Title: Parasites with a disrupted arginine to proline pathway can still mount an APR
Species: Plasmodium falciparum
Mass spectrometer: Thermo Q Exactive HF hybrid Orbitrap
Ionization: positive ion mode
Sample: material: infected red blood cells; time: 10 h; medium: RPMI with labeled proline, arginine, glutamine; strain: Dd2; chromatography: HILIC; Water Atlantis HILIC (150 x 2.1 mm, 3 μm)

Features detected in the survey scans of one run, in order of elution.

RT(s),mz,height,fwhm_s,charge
240,745.231,8.0e5,5,1
240,163.133,7.5e5,6,-
241,194.067,5.7e5,2,-
241,141.000,5.3e5,3,-
241,151.096,2.1e6,1,-
242,141.000,4.2e5,1,-
242,100.076,3.1e6,2,-
242,151.096,2.2e6,2,-
243,118.065,5.6e5,7,-
243,197.173,4.2e5,3,-
244,187.225,1.6e6,1,-
244,187.225,1.6e6,1,-
244,141.000,4.7e5,4,-
244,194.067,1.1e6,1,-
245,158.027,1.3e6,2,-
245,163.133,8.0e5,2,-
245,151.096,2.5e6,2,-
245,125.090,1.2e6,1,1
245,100.075,3.1e6,1,-
246,250.987,1.7e6,4,-
246,194.067,1.4e6,7,1
246,265.003,6.6e5,48,-
246,151.096,2.3e6,3,1
246,114.091,1.2e6,2,-
246,195.088,8.0e5,7,-
247,197.173,4.1e5,2,-
248,100.076,3.1e6,3,-
248,197.173,4.3e5,6,1
248,187.225,1.9e6,4,-
249,279.093,1.1e6,40,1
249,163.133,8.4e5,20,-
249,187.225,2.0e6,1,-
250,158.027,1.2e6,2,-
250,118.065,5.8e5,4,-
251,196.169,3.0e6,14,-
251,121.040,4.6e5,2,-
252,158.027,1.2e6,2,-
252,141.000,4.7e5,1,-
253,664.197,7.9e5,5,1
253,194.067,5.1e5,3,-
253,717.199,4.2e5,5,1
253,100.075,3.1e6,5,-
254,197.173,4.0e5,1,-
254,158.027,1.5e6,4,-
254,118.065,5.8e5,4,-
254,141.000,5.1e5,2,-
255,671.158,1.2e6,7,-
255,139.050,1.1e6,8,1
255,121.040,6.0e5,4,-
255,125.090,1.1e6,2,-
255,141.000,5.4e5,1,-
255,656.127,4.4e5,7,1
256,197.173,4.0e5,2,1
256,114.091,6.1e5,3,-
257,195.123,1.0e6,1,-
257,100.075,3.0e6,2,-
257,618.154,2.4e6,7,1
257,654.131,1.8e6,7,1
257,664.160,1.1e6,5,1
257,672.161,4.3e5,6,-
257,717.163,6.6e5,5,1
257,141.000,5.6e5,2,-
257,700.136,4.3e5,5,1
258,187.225,2.8e6,1,-
258,130.159,7.4e5,8,-
259,114.091,5.5e5,2,-
259,158.027,1.1e6,1,-
259,177.043,5.7e5,16,-
259,141.000,5.0e5,2,-
260,130.159,7.8e5,1,-
260,100.075,2.7e6,1,-
260,187.225,3.3e6,4,-
260,114.091,5.0e5,2,-
260,100.075,2.9e6,1,-
260,250.987,1.3e6,4,-
262,158.027,1.7e6,3,-
262,141.000,6.5e5,2,-
262,118.065,6.8e5,6,-
262,114.091,4.5e5,2,-
262,187.225,3.3e6,1,-
262,196.169,2.9e6,2,-
262,216.085,1.0e6,13,-
263,130.159,1.1e6,3,-
263,250.987,1.2e6,6,-
263,179.040,6.2e5,34,-
263,100.075,2.8e6,3,-
263,703.183,2.1e6,4,1
263,648.165,4.9e5,6,-
263,141.000,6.2e5,2,-
263,686.156,4.7e5,4,1
264,197.173,4.2e5,22,-
265,202.216,4.7e5,7,-
266,136.062,5.9e5,6,-
266,196.169,2.9e6,10,-
266,217.104,6.8e5,10,1
267,314.091,3.0e6,8,-
268,158.027,2.1e6,4,-
268,130.159,1.5e6,5,-
268,216.085,1.2e6,6,-
268,141.000,8.0e5,4,-
269,158.027,2.1e6,2,-
269,130.159,1.6e6,2,-
270,158.027,2.0e6,2,-
270,163.133,8.0e5,4,-
271,118.065,9.5e5,9,-
271,130.159,1.8e6,2,-
272,158.027,2.2e6,1,-
272,216.085,1.3e6,3,-
272,141.000,8.1e5,2,-
273,100.075,3.1e6,8,-
273,250.987,1.1e6,5,-
273,163.133,7.2e5,3,-
274,130.159,2.3e6,3,-
274,158.027,2.4e6,3,-
274,118.065,1.0e6,3,-
275,141.000,9.1e5,2,-
275,130.159,2.5e6,1,-
275,100.075,2.8e6,2,-
276,125.090,8.2e5,1,-
276,130.159,2.7e6,3,-
276,186.217,4.9e5,5,-
276,196.169,2.8e6,8,-
276,216.085,1.4e6,3,-
276,141.000,9.5e5,6,-
277,163.133,7.3e5,3,-
277,202.216,8.0e5,3,-
277,100.076,3.0e6,4,-
277,250.987,9.5e5,3,-
277,195.088,7.5e5,14,-
278,163.133,8.2e5,18,-
278,158.027,2.8e6,3,-
279,186.217,4.8e5,8,-
279,125.090,7.3e5,11,-
279,130.050,4.0e5,6,-
280,130.159,3.0e6,4,-
280,202.216,1.0e6,3,-
280,550.628,6.5e5,2,1
281,135.067,4.1e5,7,-
281,522.597,4.1e5,2,1
281,625.518,5.3e5,5,1
281,158.027,2.9e6,4,1
282,599.503,1.9e6,4,1
282,139.050,9.3e5,6,-
282,135.067,4.3e5,3,-
282,627.534,4.0e5,4,1
283,118.065,1.1e6,2,-
283,141.000,9.4e5,1,-
283,141.000,1.1e6,2,-
284,158.027,2.8e6,2,-
284,118.065,1.1e6,2,-
284,573.487,7.5e5,4,1
284,339.288,4.9e5,6,1
285,196.169,2.9e6,3,-
285,100.075,2.7e6,5,-
285,158.027,3.6e6,3,-
285,188.229,5.0e5,1,-
286,575.502,2.5e6,4,1
286,313.273,1.8e6,8,1
286,202.216,1.4e6,4,-
286,578.521,1.0e6,5,1
286,225.098,8.2e5,10,1
286,141.000,9.0e5,2,-
287,98.512,4.4e5,2,-
287,577.518,2.3e6,5,-
287,118.065,1.1e6,2,-
287,326.377,7.3e5,2,1
287,196.169,2.3e6,2,-
287,186.217,7.4e5,5,-
288,242.284,6.4e5,2,1
288,187.219,4.4e5,6,-
288,360.361,2.9e6,2,1
288,298.346,9.4e5,2,1
288,186.216,9.0e5,6,-
289,202.216,1.6e6,2,-
289,118.065,1.1e6,3,1
289,98.512,8.5e5,9,-
289,110.020,7.2e5,2,-
289,172.956,4.1e5,8,-
289,366.291,1.1e6,2,1
289,83.081,4.1e5,2,-
290,270.315,4.9e5,3,1
290,141.000,9.7e5,3,-
291,202.216,2.1e6,2,-
291,338.260,9.1e5,3,1
291,358.331,6.7e5,11,1
291,76.073,4.8e5,2,-
291,91.054,4.2e5,3,-
291,186.217,1.0e6,5,-
291,374.341,6.2e5,3,1
291,286.273,5.6e5,11,-
291,316.284,4.1e5,13,-
292,320.294,4.4e5,3,1
293,202.216,2.7e6,3,1
293,330.299,2.4e6,11,1
293,244.263,2.1e6,10,-
293,272.294,6.9e5,12,-
293,287.043,4.2e5,22,-
293,300.289,2.8e6,2,1
293,239.148,2.2e6,6,1
293,187.219,6.2e5,3,1
293,346.309,2.6e6,3,1
293,118.065,1.0e6,3,-
293,158.027,2.8e6,3,-
293,216.085,1.3e6,13,-
293,231.116,4.8e5,155,1
294,256.175,4.3e5,9,-
294,196.170,2.6e6,18,-
294,244.263,2.3e6,2,-
294,141.000,9.4e5,4,-
294,499.056,6.5e5,27,-
294,150.055,4.7e5,3,-
295,358.367,5.7e5,2,1
295,501.053,5.1e5,27,-
295,244.263,2.8e6,2,1
295,239.149,2.1e6,2,-
295,158.027,2.0e6,1,-
295,144.982,9.8e5,11,-
295,304.284,8.4e5,10,1
295,497.059,5.5e5,29,-
295,372.242,5.1e5,2,1
295,261.130,4.4e5,7,-
295,242.284,4.2e5,5,1
295,198.185,3.7e6,20,-
295,118.065,9.2e5,3,-
296,198.128,3.8e6,2,1
296,168.065,9.5e5,5,1
296,163.133,6.6e5,3,-
296,91.054,5.0e5,2,1
296,164.056,1.2e6,5,-
296,141.000,8.7e5,3,-
297,187.225,2.4e6,2,-
297,137.046,8.2e5,1,-
297,131.163,6.7e5,1,-
298,138.049,6.9e5,1,-
298,118.065,9.4e5,5,-
299,144.982,1.4e6,3,1
299,168.065,5.5e5,3,-
299,100.075,2.5e6,2,-
299,187.225,1.2e6,2,-
299,158.096,4.8e5,2,1
300,141.000,8.2e5,2,-
300,138.043,7.5e5,2,-
301,100.076,2.6e6,3,-
301,110.020,4.8e5,3,-
301,158.027,2.2e6,3,-
301,163.133,6.7e5,2,-
301,143.118,4.1e5,2,-
302,172.956,4.5e5,10,-
303,138.049,3.7e6,4,1
303,138.043,9.7e5,5,1
303,143.118,5.9e5,2,-
303,122.097,5.4e5,3,-
303,110.020,4.7e5,8,-
303,713.065,1.1e6,26,-
303,709.071,5.1e5,21,-
303,442.059,4.0e5,27,-
303,124.087,3.9e6,2,-
303,177.043,6.4e5,16,-
304,165.113,8.7e5,7,-
304,158.027,2.2e6,3,-
304,118.065,8.2e5,3,-
304,163.133,6.5e5,12,-
304,102.128,5.0e5,12,-
305,102.128,4.6e5,2,-
305,141.000,7.3e5,1,-
305,100.075,2.5e6,4,-
305,138.049,1.2e6,1,-
306,216.085,1.1e6,4,-
306,138.049,7.6e5,2,-
307,165.113,9.7e5,3,-
307,141.000,6.8e5,4,-
307,143.118,9.3e5,8,1
307,338.049,1.9e6,22,-
307,340.046,1.5e6,23,-
307,711.068,9.0e5,29,-
307,177.043,7.5e5,1,-
307,339.288,4.3e5,3,1
308,444.056,1.0e6,27,-
308,100.075,2.3e6,2,-
308,336.052,1.0e6,21,-
308,179.040,6.7e5,22,-
308,391.053,4.7e5,23,-
309,100.076,2.3e6,2,-
309,446.053,1.2e6,29,-
309,715.062,8.8e5,29,-
309,448.050,7.6e5,22,-
309,177.043,6.6e5,4,-
309,285.046,6.3e5,29,-
309,393.050,5.1e5,23,-
309,717.059,5.0e5,23,-
310,100.076,2.1e6,2,-
310,216.085,1.2e6,6,-
310,122.097,7.7e5,4,-
310,342.043,6.6e5,22,-
311,165.113,8.9e5,7,-
311,742.537,4.5e5,3,1
312,718.537,8.9e5,2,1
312,720.553,6.7e5,2,1
312,690.505,7.0e5,3,1
312,692.521,1.7e6,2,1
312,98.984,4.3e5,2,-
312,625.518,3.2e6,4,1
312,623.502,1.3e6,3,1
312,651.534,9.1e5,3,1
312,797.530,4.0e5,4,1
313,98.984,5.6e5,2,-
313,790.557,3.9e6,3,1
313,627.534,1.9e6,4,1
313,794.590,1.2e6,3,1
313,771.515,1.2e6,3,1
313,173.021,7.8e5,3,-
313,337.273,6.7e5,3,1
313,261.036,6.2e5,2,-
313,653.550,5.6e5,4,1
313,313.273,4.6e5,4,1
314,339.288,2.3e6,3,1
314,589.518,1.7e6,3,1
314,597.487,1.5e6,3,1
314,786.526,4.5e5,3,1
314,587.503,4.0e5,4,1
314,573.487,3.0e6,3,1
314,775.546,2.8e6,3,1
314,749.531,2.7e6,3,1
314,764.541,2.5e6,3,1
314,549.487,2.2e6,3,1
314,196.169,2.1e6,3,-
314,591.534,2.0e6,3,1
314,788.542,2.0e6,3,1
314,773.531,1.7e6,3,1
314,563.502,1.3e6,3,1
314,747.516,1.3e6,3,1
314,493.388,8.1e5,3,1
314,762.526,8.1e5,3,1
314,777.563,7.6e5,3,1
314,467.372,7.1e5,2,1
314,629.551,4.6e5,4,1
314,100.075,2.1e6,2,-
314,268.103,1.0e6,7,-
315,110.020,6.4e5,2,-
315,141.000,7.5e5,7,-
316,172.956,6.4e5,3,1
316,283.174,5.6e5,6,1
316,182.985,5.3e5,2,1
317,98.512,1.2e6,13,-
317,110.020,9.8e5,10,-
317,172.956,7.5e5,2,-
317,300.201,6.6e5,6,-
317,172.133,6.3e5,4,-
318,669.179,4.2e5,19,1
318,616.175,1.1e6,23,1
320,196.169,3.0e6,6,-
321,100.075,3.2e6,2,-
321,216.085,1.3e6,7,-
321,182.985,7.1e5,5,1
321,158.027,2.4e6,6,1
321,172.956,6.4e5,3,-
322,227.175,1.2e6,4,1
322,124.087,3.8e6,2,-
323,172.956,7.0e5,11,-
323,182.985,8.0e5,12,-
324,216.085,1.2e6,2,-
324,279.093,1.1e6,28,1
324,100.075,3.3e6,3,-
324,527.402,5.3e5,3,2
324,228.107,4.4e5,8,1
325,100.076,3.1e6,2,-
326,250.987,1.8e6,10,1
326,216.085,1.2e6,2,-
326,197.173,4.4e5,54,-
326,102.128,4.2e5,20,-
327,74.096,6.9e5,19,-
327,158.027,2.2e6,1,-
327,250.987,1.7e6,1,-
327,216.085,1.2e6,10,-
327,141.958,6.6e5,19,-
328,250.987,2.0e6,2,-
328,118.065,9.4e5,31,-
328,172.133,8.7e5,13,-
328,265.003,4.7e5,16,-
329,141.000,8.3e5,19,-
329,158.027,2.2e6,2,-
330,284.098,1.9e6,5,1
330,195.088,6.4e5,20,-
330,152.057,1.6e6,4,-
330,296.045,4.4e5,6,-
331,163.133,8.7e5,19,-
331,158.027,2.1e6,1,-
331,124.087,3.4e6,1,-
332,197.173,4.3e5,2,-
332,776.557,3.3e6,3,1
332,774.541,1.2e6,3,1
332,549.416,4.1e5,4,2
333,172.133,7.0e5,1,-
333,780.588,3.8e6,3,1
333,172.133,6.5e5,2,-
334,778.573,3.5e6,4,1
334,182.985,5.2e5,4,-
334,100.075,3.1e6,10,-
334,124.087,3.0e6,1,-
334,141.958,4.3e5,2,-
